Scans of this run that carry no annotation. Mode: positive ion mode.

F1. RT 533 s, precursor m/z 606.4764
m/z        int
=====================
115.1142   52
117.0908   37
173.1524   122
175.1291   39
176.1343   29
231.1968   51
233.1730   39
298.7434   37
524.4502   112
525.4543   68
526.4516   31
529.4058   134
530.4061   43
597.9554   232
598.4555   153
598.9621   75
600.4318   49
606.4688   1000

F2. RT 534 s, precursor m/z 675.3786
m/z        int
=====================
161.1460   42
169.0441   42
195.0612   131
237.0587   40
239.0818   62
269.2446   44
295.2572   46
327.0735   42
443.3951   44
551.3289   42
555.4205   216
556.4213   83
557.4229   65
572.4194   58
596.5134   112
597.5455   42
663.4494   60
675.3727   1000

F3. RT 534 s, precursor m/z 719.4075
m/z        int
=====================
140.0850   57
177.0518   55
177.0878   159
251.1912   55
255.1517   62
281.2460   130
295.2676   65
318.8808   57
377.2011   68
406.8064   60
599.4485   255
600.4570   120
617.4396   57
631.3440   76
714.5238   65
716.5154   68
717.8935   96
719.4003   1000

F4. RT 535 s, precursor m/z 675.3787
m/z        int
=====================
151.0402   49
195.0648   87
221.8462   55
239.0882   77
241.1074   55
265.1035   51
273.1964   49
295.2709   57
297.2386   51
365.1350   51
424.8217   53
555.4201   228
556.4265   75
557.4261   49
596.5042   55
653.0334   51
672.5064   55
675.3712   1000

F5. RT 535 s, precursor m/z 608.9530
m/z        int
=====================
115.1111   256
117.0891   104
173.1539   221
231.1920   200
269.7215   147
289.2339   104
299.2293   125
301.2204   120
309.2376   120
487.3176   107
529.4075   474
597.9529   331
598.4542   320
598.9592   139
600.4247   120
600.9421   131
606.4681   1000
606.9698   947

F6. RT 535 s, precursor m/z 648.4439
m/z        int
=====================
119.0839   94
155.1036   94
177.1284   123
188.1023   106
266.8521   106
301.2866   102
327.2045   128
337.0983   115
392.1204   89
415.3234   94
551.4484   196
552.4503   285
566.2925   89
568.4796   1000
569.4822   383
573.4325   315
600.8448   106
645.5790   111

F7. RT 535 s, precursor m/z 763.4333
m/z        int
=====================
239.0853   49
245.0437   46
255.2364   63
265.1141   53
266.1769   44
284.2707   53
348.9804   44
360.7928   44
397.1837   57
439.3392   48
467.3698   49
632.4841   49
643.4736   208
644.4868   121
662.5073   57
675.3611   48
677.3531   61
763.4235   1000

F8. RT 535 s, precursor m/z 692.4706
m/z        int
=====================
113.0612   116
128.0845   87
133.0833   107
151.0842   87
185.0391   99
269.7144   116
284.2756   91
371.2258   91
442.2444   107
535.4329   95
595.4736   107
596.4836   157
596.5164   182
612.5035   1000
613.5103   355
617.4537   310
689.4933   95
690.5790   107

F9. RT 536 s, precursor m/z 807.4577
m/z        int
=====================
115.0763   43
137.0939   49
143.0870   36
161.1309   36
208.1324   43
294.9466   41
327.1346   36
348.2307   38
367.2566   40
414.8173   40
465.3709   43
643.5025   38
687.5007   213
688.5010   120
804.5760   61
805.5551   64
805.6204   54
807.4482   1000

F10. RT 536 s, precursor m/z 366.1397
m/z        int
=====================
131.0013   204
153.0873   184
214.0829   194
243.1003   223
244.1173   204
324.3143   233
326.1609   214
347.1778   214
349.2925   417
366.1393   1000

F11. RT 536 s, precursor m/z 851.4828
m/z        int
=====================
115.1126   60
225.0560   66
243.1057   60
261.1860   69
283.1104   60
293.2146   66
386.7846   69
519.3892   69
643.4737   86
731.5215   264
732.5366   89
750.5425   72
751.5483   109
763.4148   206
849.5533   66
849.7030   66
849.7475   75
851.4721   1000

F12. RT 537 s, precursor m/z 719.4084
m/z        int
=====================
121.1036   24
173.1320   23
221.0690   38
239.0876   35
281.2491   49
297.0777   23
328.1424   23
356.7636   24
380.2902   24
467.3811   22
549.3841   25
599.4481   155
600.4575   84
615.4423   56
639.4988   33
716.6414   35
717.5250   31
719.3986   1000

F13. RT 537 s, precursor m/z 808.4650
m/z        int
=====================
139.9157   92
142.9423   88
233.1749   100
234.1627   103
265.1022   84
310.9253   80
323.2340   88
327.1239   80
419.2224   88
629.5379   88
687.5023   786
688.5007   548
689.5185   146
705.5376   100
707.5272   138
708.5453   80
709.5336   88
808.4568   1000

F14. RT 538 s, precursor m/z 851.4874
m/z        int
=====================
173.0772   38
205.1261   30
227.2027   33
243.1182   29
304.9734   36
338.2090   43
463.1187   33
553.0580   35
643.4774   48
731.5291   149
732.5376   85
749.5311   51
750.5465   91
751.5686   52
763.4136   35
764.4312   52
849.3940   38
851.4751   1000

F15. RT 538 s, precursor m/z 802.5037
m/z        int
=====================
141.1119   58
157.1283   53
175.1365   56
221.0742   51
262.1961   56
393.1845   53
402.7667   63
433.3221   58
442.4456   53
632.4249   53
687.5048   173
701.5570   63
705.5175   1000
706.5184   256
707.5198   81
719.4158   74
799.9204   56
800.0610   53

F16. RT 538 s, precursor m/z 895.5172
m/z        int
=====================
107.0797   51
291.2232   81
348.2643   70
383.2661   51
417.7991   51
463.3284   51
763.4300   86
764.5685   54
775.5557   162
776.5568   135
777.5808   130
788.3398   59
793.5867   95
794.5723   81
795.5636   92
807.4573   92
808.4551   54
895.5052   1000

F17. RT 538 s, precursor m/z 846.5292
m/z        int
=====================
109.0991   71
253.1583   82
299.2750   82
591.4139   82
599.4526   74
605.3569   74
628.9647   74
731.5236   362
732.5049   78
732.5425   96
745.5994   174
746.5932   99
749.5378   1000
750.5400   291
751.5488   202
763.4259   167
809.5024   78
826.9900   74

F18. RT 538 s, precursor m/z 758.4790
m/z        int
=====================
107.0982   150
145.1229   119
167.0289   109
200.1227   109
214.1559   124
240.9902   119
255.0896   197
278.2643   124
283.2687   135
299.9357   114
366.2479   114
400.9573   119
643.4742   347
657.5314   119
661.4871   1000
662.4934   979
663.4891   233
677.4496   259

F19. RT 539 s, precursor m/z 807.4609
m/z        int
=====================
131.0104   116
141.1124   236
173.1530   111
214.9712   125
239.0865   185
269.7212   120
327.1473   130
371.9580   130
643.4662   162
687.4995   1000
688.5029   495
689.5018   171
706.5018   246
707.5223   259
727.5465   144
729.5535   134
739.6246   111
805.5603   111

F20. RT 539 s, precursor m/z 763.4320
m/z        int
=====================
145.0678   44
175.1322   44
239.0895   64
255.2347   44
256.1500   46
259.1241   49
284.2679   44
287.1390   75
443.6556   49
463.3325   44
478.8364   47
599.4483   51
643.4744   270
644.4728   115
645.4842   53
662.4815   93
663.4927   57
763.4254   1000

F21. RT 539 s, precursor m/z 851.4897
m/z        int
=====================
97.0675    32
242.1365   32
243.9931   31
269.2284   32
316.2414   32
425.3303   32
451.8245   34
507.3845   35
510.4702   37
533.4615   40
677.4156   35
720.4103   32
731.5341   157
732.5368   49
749.5275   45
750.5423   52
763.0518   32
851.4789   1000

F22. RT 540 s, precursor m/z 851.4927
m/z        int
=====================
245.1745   400
255.2374   382
319.9273   473
320.2491   455
320.9931   382
465.2472   455
713.5161   418
731.5225   1000
732.5301   727
735.6177   400
749.5248   418
750.5310   582
751.5373   746
753.5471   582
764.6173   418
808.0276   418
848.6054   418
849.7026   400

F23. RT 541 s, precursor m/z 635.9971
m/z        int
=====================
95.0818    82
115.1062   85
143.1061   85
173.1571   92
231.1924   173
283.2678   129
301.2179   78
371.2414   82
419.8211   78
429.2757   85
491.3509   88
574.4647   85
579.8140   85
626.9821   221
627.4814   112
633.5419   388
634.4350   136
635.9926   1000

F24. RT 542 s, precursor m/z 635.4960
m/z        int
=====================
115.1117   106
117.0889   52
166.1384   52
173.1554   135
261.0640   38
289.2396   51
298.7455   78
330.7406   41
626.9745   138
627.4734   104
627.9832   78
628.4776   55
629.9510   57
630.4612   49
632.4819   52
633.4329   41
633.5423   157
635.4921   1000

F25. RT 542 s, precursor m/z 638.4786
m/z        int
=====================
117.0925   93
173.1528   130
174.1617   153
184.9067   80
225.0859   90
243.1740   100
298.7530   83
299.2455   86
347.2743   106
626.9767   256
627.4733   113
627.9703   83
628.4792   96
635.4230   80
635.4891   1000
635.9913   937
636.4905   409
638.4693   642

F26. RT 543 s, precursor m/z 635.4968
m/z        int
=====================
115.1111   110
117.0884   120
173.1532   94
174.1626   44
231.1917   56
256.1690   30
289.2382   34
291.2203   41
600.4504   32
626.9774   169
627.4805   122
627.9751   101
629.4431   87
629.9521   57
630.4568   34
632.4344   43
633.5393   59
635.4891   1000

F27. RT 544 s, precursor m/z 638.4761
m/z        int
=====================
115.1124   75
117.0907   75
173.1530   147
231.1940   90
243.1812   109
298.7530   60
299.2452   98
331.2396   98
445.1216   60
626.9711   184
627.4808   246
628.4936   77
629.4567   79
634.5360   64
635.4888   1000
635.9907   620
636.4896   477
638.4671   981

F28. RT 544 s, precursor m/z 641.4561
m/z        int
=====================
155.0690   69
173.1542   166
214.1557   77
231.2009   63
272.2018   75
281.2482   140
298.1992   75
309.2762   77
330.2459   69
520.8946   66
621.4104   86
629.4508   66
637.5043   89
637.9673   768
638.4692   1000
638.9692   567
639.4675   246
639.8306   69

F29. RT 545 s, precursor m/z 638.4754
m/z        int
=====================
115.1112   71
117.0908   51
173.1523   185
175.1312   84
231.1960   63
269.7213   54
356.7832   46
626.9756   202
627.4794   246
627.9843   126
628.4752   79
629.4462   136
629.9522   45
630.4614   46
635.4908   957
635.9909   1000
636.4913   355
638.4662   731

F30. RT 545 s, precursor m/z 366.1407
m/z        int
=====================
105.0343   83
135.0345   119
214.9618   104
241.2709   114
243.0994   223
255.2152   119
261.0960   124
283.1505   114
366.1357   1000

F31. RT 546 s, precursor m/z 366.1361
m/z        int
=====================
151.0988   148
160.1254   148
161.1333   155
185.1121   135
199.0271   129
230.9397   123
243.0981   213
243.1304   116
252.8734   129
299.2059   135
366.1381   1000

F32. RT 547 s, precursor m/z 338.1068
m/z        int
=====================
113.0591   130
207.1040   130
335.1882   130
336.1608   158
338.1080   1000

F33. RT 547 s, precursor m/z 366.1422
m/z        int
=====================
151.0940   110
169.1941   110
194.9699   110
243.0992   185
255.2185   116
270.9960   127
314.1236   121
329.2092   110
339.1711   110
366.1382   1000

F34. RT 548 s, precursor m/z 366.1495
m/z        int
=====================
142.0758   917
161.0831   833
182.9708   792
191.1799   833
199.0245   1000
203.1746   792
243.0996   750
299.1959   833
335.2212   792

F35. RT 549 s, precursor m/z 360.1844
m/z        int
=====================
105.0327   140
107.9660   119
135.0370   51
140.1040   51
146.9995   44
163.0753   1000
164.0761   133
192.9448   44
254.8663   44
299.0138   51
337.9825   47

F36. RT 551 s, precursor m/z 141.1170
m/z        int
=====================
98.0734    49
112.0868   387
119.9686   61
139.0469   70
141.1131   1000

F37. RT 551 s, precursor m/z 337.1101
m/z        int
=====================
177.0915   528
213.0457   555
216.8759   584
319.2834   1000
333.8682   584
335.1790   472
335.2173   528

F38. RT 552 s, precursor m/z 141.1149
m/z        int
=====================
98.0730    58
111.9352   50
111.9836   50
112.0879   370
115.9664   47
116.9758   55
118.9698   60
123.0653   50
126.9709   68
141.1148   1000

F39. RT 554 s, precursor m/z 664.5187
m/z        int
=====================
107.9682   66
115.1136   133
157.1283   75
173.1522   213
204.1506   72
232.2059   97
233.1646   69
243.9342   72
280.8371   66
298.7459   88
299.7326   86
311.2936   66
385.8080   72
618.8045   75
655.9932   210
656.5052   83
660.6109   72
664.5109   1000

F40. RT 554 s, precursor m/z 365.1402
m/z        int
=====================
98.0671    37
145.9600   34
243.1037   37
247.1305   34
323.1770   35
348.2606   39
363.3198   30
365.1365   1000

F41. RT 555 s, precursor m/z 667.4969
m/z        int
=====================
107.9703   71
115.1125   93
117.0887   85
173.1532   88
214.1617   71
233.1762   101
347.2732   101
368.3931   68
429.2775   85
564.3852   68
655.9962   123
656.5021   90
658.4856   99
658.9854   115
664.5084   712
665.0072   1000
665.5037   365
667.4899   548

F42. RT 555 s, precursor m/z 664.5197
m/z        int
=====================
115.0770   29
115.1114   114
117.0898   43
173.1529   55
175.1339   46
233.1724   64
356.8012   29
418.3031   30
473.3575   30
655.9824   124
656.5062   111
656.9998   106
657.5072   46
657.8255   29
661.4646   32
662.1542   32
662.4697   31
664.5100   1000

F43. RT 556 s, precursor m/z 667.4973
m/z        int
=====================
115.1119   100
117.0911   88
173.1537   188
174.1565   59
175.1312   78
214.1500   53
231.1991   68
264.2668   59
269.7351   76
399.8671   61
655.9969   168
656.5018   155
656.9920   72
664.3765   55
664.5079   963
665.0125   1000
665.5126   648
667.4897   826

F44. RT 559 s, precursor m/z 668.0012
m/z        int
=====================
115.1142   72
117.0887   64
173.1539   145
175.1327   103
269.7146   83
272.1955   71
298.7421   90
309.2809   60
545.3602   62
655.9966   131
656.4929   152
657.0003   109
658.4734   98
664.5089   643
664.6389   65
665.0114   1000
665.5139   515
666.0111   257

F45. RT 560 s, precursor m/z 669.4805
m/z        int
=====================
243.1737   77
257.1530   74
261.1537   68
301.7181   68
370.8351   68
397.2787   68
463.2978   68
568.4471   80
658.0021   68
660.0072   68
662.4918   80
665.4452   80
665.5266   126
666.0182   95
666.4631   120
666.5356   102
666.9871   1000
667.4926   579

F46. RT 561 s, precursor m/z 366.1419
m/z        int
=====================
192.9927   200
221.1508   177
243.0962   461
366.1389   1000

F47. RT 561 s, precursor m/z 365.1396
m/z        int
=====================
187.0431   47
237.1351   44
243.0994   85
363.1834   57
363.3123   57
365.1353   1000

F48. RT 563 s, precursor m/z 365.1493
m/z        int
=====================
141.1162   422
149.0238   422
151.0967   1000
179.0836   400
227.0766   511
231.0575   422
232.1588   444
243.0943   422
347.3110   578

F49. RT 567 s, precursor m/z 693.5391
m/z        int
=====================
115.1148   328
117.0926   1000
173.1540   590
175.1338   574
235.9153   344
255.2471   459
264.8360   328
281.2469   328
285.2421   344
295.2609   328
311.2794   344
357.2745   426
365.7989   361
385.7981   361
561.4210   344
596.4721   377
674.5107   344
691.5211   705

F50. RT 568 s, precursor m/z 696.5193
m/z        int
=====================
115.1128   75
117.0928   77
173.1532   50
203.1633   50
233.1766   77
233.2237   54
281.2521   86
385.3006   50
543.3678   59
685.0335   59
685.5222   100
686.0219   98
687.9773   75
692.7148   80
693.5316   946
694.0339   1000
694.5338   429
694.9300   54

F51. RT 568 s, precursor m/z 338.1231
m/z        int
=====================
107.9682   792
247.2368   1000
273.1278   875
311.1394   792
319.2824   958
336.1793   917

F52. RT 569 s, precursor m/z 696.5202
m/z        int
=====================
115.1123   71
117.0915   55
173.1557   131
237.2189   32
243.1771   48
245.1654   28
273.1901   28
289.2451   29
371.2529   44
685.0215   55
685.5110   32
686.0193   49
686.5137   31
687.4913   34
693.5296   1000
694.0330   751
694.5367   255
696.5107   349

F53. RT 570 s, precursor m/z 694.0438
m/z        int
=====================
117.0911   108
159.1382   74
173.1508   179
233.1715   72
234.1838   61
255.1485   43
255.2329   72
269.7242   48
283.2577   70
485.3489   47
685.0195   241
685.5136   101
686.1467   43
687.5204   45
690.6176   86
691.6224   47
692.5119   56
694.0336   1000

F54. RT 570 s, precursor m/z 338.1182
m/z        int
=====================
134.1004   910
142.9348   910
177.0940   863
187.0240   1000
296.2864   910

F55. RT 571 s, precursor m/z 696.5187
m/z        int
=====================
115.0742   40
115.1126   37
117.0910   46
173.1559   117
174.1578   40
175.1319   37
233.1750   52
281.2484   34
290.2332   32
685.0104   135
685.5179   32
686.0243   52
686.5110   36
687.4861   52
693.5309   935
694.0334   1000
694.5340   401
696.5089   613

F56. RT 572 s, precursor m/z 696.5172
m/z        int
=====================
115.1112   134
117.0893   79
118.0891   49
173.1557   211
219.2071   74
281.2460   83
311.2902   51
371.2480   79
655.9793   49
685.0220   58
685.5239   58
686.0197   65
688.4984   54
693.5311   1000
693.6083   72
694.0349   851
694.5337   445
696.5079   928

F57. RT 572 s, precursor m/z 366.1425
m/z        int
=====================
123.9426   190
159.1159   183
252.8706   151
299.2063   175
319.2682   190
324.3218   190
330.2311   167
366.1380   1000

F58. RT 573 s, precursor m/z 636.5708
m/z        int
=====================
107.9641   625
180.8927   687
226.9552   781
236.2363   656
242.1862   938
245.1842   781
249.2135   625
255.2292   1000
285.2838   656
297.2734   687
299.1032   656
401.3358   750
482.2014   656
533.1683   750
616.4185   719
617.3765   719
628.4168   750
634.9326   750

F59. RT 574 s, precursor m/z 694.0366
m/z        int
=====================
115.1120   224
117.0891   141
173.1553   318
231.2030   224
232.2047   147
255.2360   171
269.7183   135
283.2666   135
284.2573   194
311.2997   194
328.3207   159
419.2881   147
530.9075   153
684.7114   147
686.5126   141
690.6393   141
691.6115   153
694.0324   1000

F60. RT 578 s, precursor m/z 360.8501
m/z        int
=====================
105.0333   287
106.0374   68
107.9662   121
133.0849   65
163.0749   1000
164.0774   94
190.9024   94
192.9441   121
215.0617   72
323.2594   62
341.2984   75
343.1465   130
344.1566   62
358.3767   62
359.1148   72

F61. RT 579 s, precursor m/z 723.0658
m/z        int
=====================
117.0917   178
173.1557   212
184.1317   164
273.1869   164
588.5358   158
680.9971   219
685.4325   178
705.5127   377
706.5151   185
714.5262   336
719.6130   164
719.6620   240
719.8752   178
720.5327   260
720.6280   212
720.9764   158
721.3171   822
723.0583   1000

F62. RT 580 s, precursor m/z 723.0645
m/z        int
=====================
189.1564   73
233.1762   76
283.2667   100
349.8912   85
407.3160   76
472.3242   73
579.3488   131
685.4478   88
705.5105   194
706.5017   91
714.0229   185
714.5410   170
719.4981   119
719.6358   143
719.8857   76
720.6218   116
721.3218   389
723.0551   1000

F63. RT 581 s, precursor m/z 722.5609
m/z        int
=====================
101.0965   506
115.1125   666
118.0923   309
166.1383   321
173.1537   889
175.1327   481
231.1920   321
301.1936   309
317.2675   321
334.2762   605
683.6287   358
705.4800   432
714.0575   432
718.6237   383
719.6182   1000
720.4952   321
720.6282   407
720.6697   481

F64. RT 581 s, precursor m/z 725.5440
m/z        int
=====================
115.1118   123
117.0904   170
173.1522   113
175.1301   113
330.7424   80
473.8591   103
542.3746   83
685.4311   137
705.4976   103
714.5381   93
715.5516   90
715.8015   87
722.3183   150
722.5508   856
722.8488   83
723.0513   1000
723.5555   763
723.8293   93

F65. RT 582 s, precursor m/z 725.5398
m/z        int
=====================
115.1111   90
173.1521   92
175.1321   58
212.1848   51
311.2303   53
685.4367   55
706.5075   59
714.0454   67
714.5421   87
715.0306   100
717.5132   53
721.8710   55
722.3248   137
722.5530   1000
722.9624   48
723.0526   869
723.5519   499
725.5326   476

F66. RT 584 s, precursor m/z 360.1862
m/z        int
=====================
105.0337   309
107.9703   79
118.0731   62
129.9863   62
135.0393   62
157.0985   66
162.9837   82
163.0760   1000
164.0781   161
223.0743   69
295.1929   76

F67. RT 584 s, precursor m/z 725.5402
m/z        int
=====================
115.1129   104
117.0950   107
159.1369   71
173.1517   206
175.1316   73
197.0689   73
231.1971   113
299.2477   76
429.3091   73
705.5026   124
714.5237   107
721.4648   85
722.3235   218
722.5537   986
722.7051   93
723.0537   1000
723.5555   415
725.5295   573

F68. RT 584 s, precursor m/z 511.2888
m/z        int
=====================
141.1319   61
142.9390   1000
143.1086   64
144.9354   50
160.9505   50
204.0569   61
246.9743   69
271.1725   50
271.2778   61
311.1671   58
327.1997   58
465.3814   80
467.3643   53
495.3815   50
496.3570   66
511.2815   280

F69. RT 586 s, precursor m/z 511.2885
m/z        int
=====================
133.0845   68
141.0845   61
142.9391   1000
144.9330   84
160.9316   61
160.9536   155
175.0207   71
192.1431   84
255.1264   65
283.1721   58
451.3597   68
465.3856   55
489.8008   65
491.4321   52
492.0385   74
493.4198   78
495.3863   55
495.4844   61

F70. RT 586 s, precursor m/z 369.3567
m/z        int
=====================
95.0837    568
119.0840   568
133.1009   568
147.1165   1000
151.1527   568
161.1298   1000
163.0749   514
165.1660   514
175.1496   568
200.8573   514
203.1801   514
243.2163   973
273.2755   622
285.1279   541
299.1957   568
325.1635   541
367.1345   459

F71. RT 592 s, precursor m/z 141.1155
m/z        int
=====================
98.0723    41
111.0577   26
112.0865   402
113.0890   88
115.9644   36
118.9668   21
126.9697   22
141.1138   1000

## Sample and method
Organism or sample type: Homo sapiens
Instrument: maXis
Study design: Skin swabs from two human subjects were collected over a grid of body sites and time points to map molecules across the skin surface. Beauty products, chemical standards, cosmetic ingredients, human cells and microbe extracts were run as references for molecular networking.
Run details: material: skin swab
Title: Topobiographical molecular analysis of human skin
